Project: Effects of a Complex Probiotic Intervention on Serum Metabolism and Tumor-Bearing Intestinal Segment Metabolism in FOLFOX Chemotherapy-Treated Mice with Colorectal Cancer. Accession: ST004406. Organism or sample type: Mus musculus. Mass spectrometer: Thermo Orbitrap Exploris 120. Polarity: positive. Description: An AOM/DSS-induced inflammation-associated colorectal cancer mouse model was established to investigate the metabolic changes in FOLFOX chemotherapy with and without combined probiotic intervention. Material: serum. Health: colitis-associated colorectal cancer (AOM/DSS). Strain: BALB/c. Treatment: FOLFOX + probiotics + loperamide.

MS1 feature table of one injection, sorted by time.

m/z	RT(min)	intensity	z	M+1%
588.366	2.07	1.2e6	1	34
622.290	2.07	8.2e5	-	-
171.092	2.07	7.0e5	-	-
566.323	2.07	7.0e5	1	30
275.142	2.07	5.4e5	-	-
358.259	2.07	4.7e5	-	-
381.253	2.07	4.7e5	-	-
920.586	2.07	4.5e5	1	66
810.600	2.07	4.2e5	-	-
925.522	2.07	3.7e5	-	-
909.544	2.07	3.4e5	1	56
903.565	2.07	3.2e5	-	-
159.076	2.07	2.6e5	-	-
438.298	2.07	2.4e5	-	-
672.409	2.07	2.3e5	2	70
130.065	2.07	2.2e5	-	-
188.023	2.07	2.2e5	-	-
808.583	2.07	2.2e5	-	-
315.133	2.07	2.0e5	-	-
114.055	2.07	1.9e5	-	-
479.229	2.07	1.7e5	-	-
608.332	2.07	1.6e5	-	-
118.032	2.08	1.6e6	-	-
85.076	2.08	1.1e6	-	-
452.313	2.08	1.0e6	1	24
606.317	2.08	1.0e6	1	32
114.066	2.08	6.4e5	-	-
462.334	2.08	6.0e5	-	-
100.039	2.08	3.7e5	-	-
211.039	2.08	3.6e5	-	-
248.131	2.08	3.6e5	-	-
539.355	2.08	2.3e5	-	-
228.196	2.08	2.2e5	-	-
84.044	2.08	2.1e5	-	-
162.066	2.08	1.8e5	-	-
474.297	2.08	1.6e5	-	-
130.050	2.08	1.3e5	-	-
628.500	2.08	1.3e5	-	-
772.584	2.08	1.0e5	-	-
240.102	2.09	2.1e6	1	18
